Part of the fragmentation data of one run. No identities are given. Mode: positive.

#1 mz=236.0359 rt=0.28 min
125.000:737 132.995:304 148.985:448 148.990:551 148.993:386 153.956:433 171.962:314 176.987:999 193.031:679 193.987:304

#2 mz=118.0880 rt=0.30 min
83.113:26 92.041:34 101.864:43 110.960:137 113.965:129 118.089:999

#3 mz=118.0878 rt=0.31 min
98.055:104 104.995:48 118.088:999

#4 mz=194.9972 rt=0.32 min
107.047:292 117.975:160 124.999:171 135.043:999 135.082:155 136.111:182 138.068:215 144.984:155 167.111:166 168.156:177

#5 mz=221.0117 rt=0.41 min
103.050:208 110.057:237 118.944:352 149.021:575 152.996:230 153.957:999 155.974:223 165.054:474 177.976:381 179.002:395

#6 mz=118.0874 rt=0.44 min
70.836:68 107.515:118 118.086:999

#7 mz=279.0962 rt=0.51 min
125.960:154 149.021:999 153.956:531 154.964:188 176.983:901 178.997:143 194.993:207 197.012:146 219.057:251 279.094:835

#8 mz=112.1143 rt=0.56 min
72.939:175 84.080:689 96.024:168 97.012:204 97.053:190 97.066:157 100.049:164 106.017:365 106.058:310 112.112:999

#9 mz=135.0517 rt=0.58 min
83.064:120 105.037:201 105.121:30 114.042:274 116.066:223 117.043:111 121.048:51 135.051:999

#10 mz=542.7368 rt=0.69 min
133.097:332 185.034:230 212.842:230 298.009:344 298.018:361 301.009:999 301.062:353 315.090:234 347.062:663 349.007:234

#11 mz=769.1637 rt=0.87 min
138.056:140 138.068:58 162.074:52 168.063:148 186.078:235 204.085:999 204.114:57 205.088:125 405.010:119 608.084:241

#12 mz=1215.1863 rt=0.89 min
204.086:999 230.097:50 405.010:206 405.077:78 407.161:53 608.091:76 809.023:111 1012.082:162 1012.101:113 1013.064:49

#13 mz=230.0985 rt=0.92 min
100.021:50 127.032:422 128.030:72 142.083:52 144.065:63 144.072:55 168.066:69 172.062:251 186.076:999 186.105:246

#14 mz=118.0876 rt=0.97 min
72.645:18 87.409:63 102.054:91 107.677:30 118.086:999

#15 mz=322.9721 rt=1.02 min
134.971:727 151.976:999 152.984:520 177.993:660 178.963:639 203.970:678 205.952:538 205.987:806 223.961:719 231.967:759

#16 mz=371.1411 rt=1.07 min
111.055:172 143.027:192 268.073:359 294.114:120 309.139:791 309.172:76 327.153:999 328.154:172 329.153:73 369.255:87

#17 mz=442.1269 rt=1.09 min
97.027:547 118.086:999 175.119:41 213.012:156 325.043:362 325.072:51 326.048:89 379.149:128 397.150:175 397.167:111

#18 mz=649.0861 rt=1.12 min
97.028:326 98.030:40 113.035:67 141.105:30 213.016:150 254.051:33 325.044:999 326.051:107 327.051:40 333.983:31

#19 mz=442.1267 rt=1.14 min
97.029:500 118.086:999 213.014:133 290.092:87 325.043:296 326.040:112 379.141:230 380.138:88 397.152:402 398.156:153

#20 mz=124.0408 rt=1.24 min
77.038:79 78.033:271 80.049:358 83.038:29 84.080:160 96.044:273 97.027:58 106.066:63 124.041:999

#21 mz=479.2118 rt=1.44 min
100.021:106 121.078:284 127.033:187 128.043:73 185.106:87 186.106:209 230.094:999 231.099:215 232.108:89 435.214:79

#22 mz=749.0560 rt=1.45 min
80.047:137 136.059:367 233.116:234 287.960:215 348.069:523 407.163:129 417.998:191 419.997:999 499.064:156 749.054:343

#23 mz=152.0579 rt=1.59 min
92.047:366 96.045:231 107.052:292 110.034:999 127.990:158 128.114:292 135.030:451 135.039:292 135.062:244 152.059:792

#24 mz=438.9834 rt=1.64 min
108.958:298 166.992:337 179.972:751 192.980:484 237.938:426 247.127:550 261.008:290 347.972:368 347.984:345 393.982:999

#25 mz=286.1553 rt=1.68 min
103.093:425 112.109:404 114.970:372 116.070:606 154.065:765 156.992:638 173.984:999 199.056:404 228.111:531 241.106:404

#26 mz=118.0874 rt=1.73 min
73.995:17 89.043:90 90.955:22 105.037:70 110.015:115 118.088:999

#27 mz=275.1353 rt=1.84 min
97.027:400 109.028:330 116.073:341 130.050:661 176.986:970 192.067:461 194.993:341 238.074:538 256.103:345 275.137:999

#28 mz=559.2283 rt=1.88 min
94.065:110 121.075:241 121.084:102 232.108:245 250.118:990 251.121:126 268.129:999 268.148:150 269.127:150 290.108:135

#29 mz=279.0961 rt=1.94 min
130.050:425 149.025:776 153.067:265 153.955:477 154.962:435 176.985:869 194.994:255 196.006:227 219.061:255 279.094:999

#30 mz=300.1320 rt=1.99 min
81.033:289 85.028:963 99.044:311 101.023:306 127.035:475 129.055:409 145.051:999 147.067:506 163.058:226 165.074:648

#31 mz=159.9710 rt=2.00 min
84.954:300 84.966:239 95.059:318 112.084:999 116.972:221 136.954:442 142.063:248 149.970:336 151.008:248 158.091:760

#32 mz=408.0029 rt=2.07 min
162.971:515 179.969:350 207.965:746 225.974:999 290.976:322 307.983:658 308.987:660 308.992:666 325.992:897 351.034:237

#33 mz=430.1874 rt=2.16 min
84.045:109 136.059:155 137.070:294 138.074:140 175.088:156 203.080:103 249.090:153 266.113:999 266.153:105 430.187:650

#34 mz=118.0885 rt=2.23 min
99.069:999

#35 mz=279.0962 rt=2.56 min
136.953:304 148.989:166 149.023:743 153.956:373 167.034:207 176.985:999 178.999:357 194.994:242 219.034:176 219.057:284

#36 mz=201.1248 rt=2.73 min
88.931:149 125.961:145 131.973:999 133.008:154 134.957:154 148.963:145 149.983:294 159.966:420 165.999:145 201.128:172

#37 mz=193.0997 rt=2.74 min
97.004:240 107.051:707 107.059:396 110.063:182 133.086:188 135.046:999 136.050:188 138.071:389 148.103:182 167.969:195

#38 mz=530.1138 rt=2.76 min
239.094:431 251.997:366 311.029:366 440.113:568 459.027:496 461.088:705 486.117:392 487.130:457 513.103:366 530.108:999

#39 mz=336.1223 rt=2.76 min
94.064:416 116.041:383 117.980:454 118.062:486 146.061:626 161.071:999 162.055:578 162.076:373 190.047:934 265.996:400

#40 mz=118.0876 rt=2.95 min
72.061:41 94.877:52 105.039:111 118.089:999

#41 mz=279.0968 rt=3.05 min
149.021:943 153.955:999 176.985:762 176.997:361 179.001:461 194.995:559 196.005:279 197.008:347 202.999:484 219.058:284

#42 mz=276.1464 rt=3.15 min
90.947:140 148.988:326 149.023:242 153.955:306 174.988:118 176.985:999 196.002:118 203.001:318 219.057:122 236.027:270

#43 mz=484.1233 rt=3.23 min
131.007:931 143.046:818 144.079:795 180.100:818 212.145:863 238.125:772 266.116:818 319.027:999 327.890:863 340.002:863

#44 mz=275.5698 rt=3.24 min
151.958:135 158.973:127 176.984:999 176.997:144 177.007:106 193.000:112 194.995:229 195.005:117 202.999:341 221.019:106

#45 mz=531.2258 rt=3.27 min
84.044:62 130.050:60 137.070:178 175.087:104 203.081:96 248.103:46 249.089:48 266.113:999 266.161:28 267.118:119

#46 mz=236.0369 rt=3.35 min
112.075:192 125.003:397 131.972:149 134.975:162 153.003:213 154.949:166 169.086:141 176.984:999 193.032:230 194.994:260

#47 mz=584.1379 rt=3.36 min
195.994:578 196.005:760 211.999:861 266.101:596 266.115:550 267.121:568 338.046:816 449.067:999 567.131:972 584.132:760

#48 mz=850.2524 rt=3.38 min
203.082:480 266.113:999 288.101:210 338.044:492 363.056:145 380.092:210 584.132:317 585.137:538 586.164:191 690.251:141

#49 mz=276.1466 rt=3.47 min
136.953:155 148.990:203 149.021:394 153.959:172 174.989:124 176.984:999 177.989:205 194.994:454 203.000:270 236.044:136

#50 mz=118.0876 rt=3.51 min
102.054:88 118.086:999

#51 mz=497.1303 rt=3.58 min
136.062:296 207.076:360 232.111:296 242.068:384 297.338:312 379.004:328 415.101:999 433.148:368 479.119:320 479.136:488

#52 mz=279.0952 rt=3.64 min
149.022:999 150.030:194 153.955:438 176.986:945 177.986:201 179.005:278 194.995:258 197.008:222 219.055:240 279.092:882

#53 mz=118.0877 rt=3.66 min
72.948:31 100.048:89 102.067:74 114.045:92 118.084:999

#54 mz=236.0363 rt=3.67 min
91.055:320 100.970:394 106.989:440 125.002:851 135.970:594 148.991:422 153.952:548 176.985:999 193.026:388 194.995:445

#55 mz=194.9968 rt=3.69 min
79.057:187 84.076:219 87.048:152 90.946:134 107.049:370 132.957:143 134.033:138 135.042:999 136.050:250 138.067:455

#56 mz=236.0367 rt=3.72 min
84.954:188 125.004:494 132.993:252 152.995:290 153.974:285 166.943:220 176.986:999 179.113:204 193.032:639 219.035:457

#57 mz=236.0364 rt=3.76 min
89.941:158 148.994:166 149.058:194 152.994:239 153.956:400 176.985:999 177.989:248 193.026:373 194.994:625 197.057:166

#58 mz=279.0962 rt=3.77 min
135.944:182 149.024:905 153.956:981 154.964:186 163.975:162 176.984:999 194.993:482 219.057:510 220.059:230 279.096:883

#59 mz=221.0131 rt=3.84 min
99.040:339 135.042:504 149.032:321 153.956:999 154.962:641 157.078:403 177.984:330 178.125:302 179.009:330 200.094:385

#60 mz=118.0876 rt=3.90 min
118.062:32 118.085:999 118.097:198 118.118:128

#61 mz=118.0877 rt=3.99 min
91.052:78 101.096:139 105.036:82 118.084:999

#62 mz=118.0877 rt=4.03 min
92.053:56 101.118:39 102.057:146 105.045:151 118.085:999

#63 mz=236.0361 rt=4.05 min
125.004:999 148.996:581 162.965:554 167.987:400 176.985:781 176.995:363 178.004:581 193.032:618 194.993:390 221.087:372

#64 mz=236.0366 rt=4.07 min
118.082:257 124.999:459 136.075:257 143.015:222 153.953:202 176.980:999 193.031:651 195.003:379 200.001:429 213.964:192

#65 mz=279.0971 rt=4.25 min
136.952:325 149.023:999 153.956:630 167.033:179 176.985:713 194.994:297 203.004:377 219.060:297 236.047:163 238.050:290

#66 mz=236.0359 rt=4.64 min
109.073:150 125.005:246 138.089:150 151.960:208 153.956:150 153.966:158 175.084:158 176.981:999 194.998:462 234.116:229

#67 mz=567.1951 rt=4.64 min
152.057:999 152.082:448 153.064:240 198.122:221 221.051:221 234.109:227 284.097:623 322.980:260 396.350:260 526.148:253

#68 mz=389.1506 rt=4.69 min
147.075:477 149.023:660 170.082:541 171.097:504 209.089:733 242.150:504 260.112:797 261.106:752 371.130:495 371.145:999

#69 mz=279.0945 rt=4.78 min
84.046:355 136.024:161 149.022:420 153.956:270 156.011:605 176.985:615 178.998:166 182.027:220 219.056:228 279.093:999

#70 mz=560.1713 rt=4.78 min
124.037:170 156.011:774 164.014:205 182.027:388 269.062:142 302.079:354 431.123:508 432.124:223 542.151:329 560.166:999

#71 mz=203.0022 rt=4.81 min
86.060:162 133.964:104 140.070:116 140.105:999 141.104:101 151.012:116 171.024:107 185.071:101 186.114:490 186.130:156

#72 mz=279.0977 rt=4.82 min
84.044:270 136.952:328 148.990:216 149.023:999 153.955:348 156.010:452 176.984:756 181.042:151 203.002:156 248.037:162

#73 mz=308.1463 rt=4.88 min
113.015:452 121.083:428 137.062:452 179.046:428 201.087:821 231.060:701 238.013:500 240.052:678 266.225:868 266.232:999

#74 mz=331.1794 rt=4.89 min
103.054:165 107.051:33 120.081:999 121.083:105 131.049:34 166.086:669 167.090:62 185.107:40 186.116:45 331.177:122

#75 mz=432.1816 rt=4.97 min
84.045:97 120.081:563 120.098:83 121.083:112 145.056:75 166.086:999 167.091:89 250.096:88 268.111:75 370.038:94

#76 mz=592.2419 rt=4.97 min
97.030:84 121.076:106 153.060:160 232.111:97 250.118:999 251.128:102 251.141:71 520.039:84 588.954:80 590.142:89

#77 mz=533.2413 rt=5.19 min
211.088:411 212.105:167 224.096:198 225.101:257 240.114:276 241.099:221 258.121:203 386.177:243 515.225:999 516.225:266

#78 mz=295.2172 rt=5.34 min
152.057:999 153.040:137 207.106:149 224.137:197 225.138:89 236.175:262 278.181:168 278.197:151 278.212:112 279.184:120

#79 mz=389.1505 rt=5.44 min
95.058:203 112.046:162 149.024:999 185.103:239 201.063:158 201.080:292 290.173:153 304.046:158 356.132:198 387.181:189

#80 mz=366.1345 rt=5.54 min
121.074:702 146.060:432 187.086:999 195.110:333 203.093:351 250.120:333 319.178:324 324.140:666 348.101:594 364.185:450

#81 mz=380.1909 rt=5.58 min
88.020:85 134.029:118 149.074:78 154.086:69 233.096:59 250.122:999 251.119:67 252.130:90 362.178:291 363.181:62

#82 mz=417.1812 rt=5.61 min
118.083:391 122.081:354 157.077:440 212.120:329 217.047:329 227.114:335 272.100:329 272.116:484 288.136:323 417.178:999

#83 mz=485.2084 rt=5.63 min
147.065:264 158.081:302 166.097:220 220.107:402 238.119:999 244.005:220 248.082:930 248.095:879 249.088:383 479.077:220

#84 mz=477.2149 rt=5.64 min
182.037:206 197.128:196 236.078:232 242.089:262 258.069:853 258.094:332 276.063:242 288.136:405 417.183:999 477.208:209

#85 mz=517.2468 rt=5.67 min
104.050:35 121.076:343 122.080:35 187.086:62 232.108:253 233.093:42 233.111:45 250.119:999 250.163:29 251.123:137

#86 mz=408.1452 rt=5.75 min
120.042:467 171.049:559 198.055:532 200.076:461 216.067:548 218.082:592 244.063:640 263.072:581 406.162:494 408.142:999

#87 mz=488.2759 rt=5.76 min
130.053:603 167.083:682 196.110:619 214.105:539 221.119:555 324.142:999 347.723:682 350.919:539 355.107:571 438.221:539

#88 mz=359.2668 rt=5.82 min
84.081:283 129.103:383 130.109:319 136.057:276 138.128:425 284.183:283 340.167:283 342.115:276 342.751:276 359.265:999

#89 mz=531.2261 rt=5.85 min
121.067:389 130.064:364 167.073:382 211.085:611 211.123:364 212.097:481 239.081:771 255.123:469 367.148:999 384.168:456

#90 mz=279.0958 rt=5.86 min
121.075:200 135.943:177 136.076:226 149.021:749 153.955:352 176.987:425 179.000:204 194.995:268 219.058:345 279.092:999

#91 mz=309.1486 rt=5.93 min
93.048:845 94.067:679 145.077:679 148.079:589 149.076:845 161.108:999 162.105:820 163.110:756 191.120:871 205.131:589

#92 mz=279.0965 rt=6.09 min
128.060:175 133.021:129 149.023:712 153.955:342 154.963:151 176.984:414 177.003:117 193.098:262 219.056:230 279.093:999

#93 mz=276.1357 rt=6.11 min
148.992:182 153.953:151 158.975:143 159.984:172 176.984:999 193.098:374 194.992:190 221.007:149 231.111:159 236.035:143

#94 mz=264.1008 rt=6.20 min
105.070:142 135.051:203 154.075:134 161.058:171 188.066:200 195.089:167 199.090:142 205.087:447 205.103:356 246.085:999

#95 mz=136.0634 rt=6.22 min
94.040:394 96.051:197 105.075:263 107.049:302 118.835:46 119.042:230 119.085:158 126.973:72 136.060:999

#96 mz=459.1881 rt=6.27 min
84.048:410 150.092:655 175.082:540 250.122:467 374.131:647 374.136:843 422.161:999 440.155:901 440.169:786 441.191:516

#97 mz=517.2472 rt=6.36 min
121.076:522 186.102:62 187.089:81 232.109:200 233.091:68 233.111:53 250.119:999 251.121:78 268.131:191 388.193:52

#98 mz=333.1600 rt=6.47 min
145.080:999 145.084:761 150.060:346 157.076:384 168.060:546 169.081:622 185.139:361 187.088:522 224.001:415 274.134:330

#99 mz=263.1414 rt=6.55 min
87.057:546 108.066:604 136.949:581 146.062:639 154.962:859 159.998:662 176.985:709 202.089:743 218.110:999 246.113:581

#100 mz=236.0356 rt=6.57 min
106.044:336 125.002:999 133.065:500 175.018:693 176.973:522 176.989:515 188.102:328 188.110:395 193.033:432 194.999:440
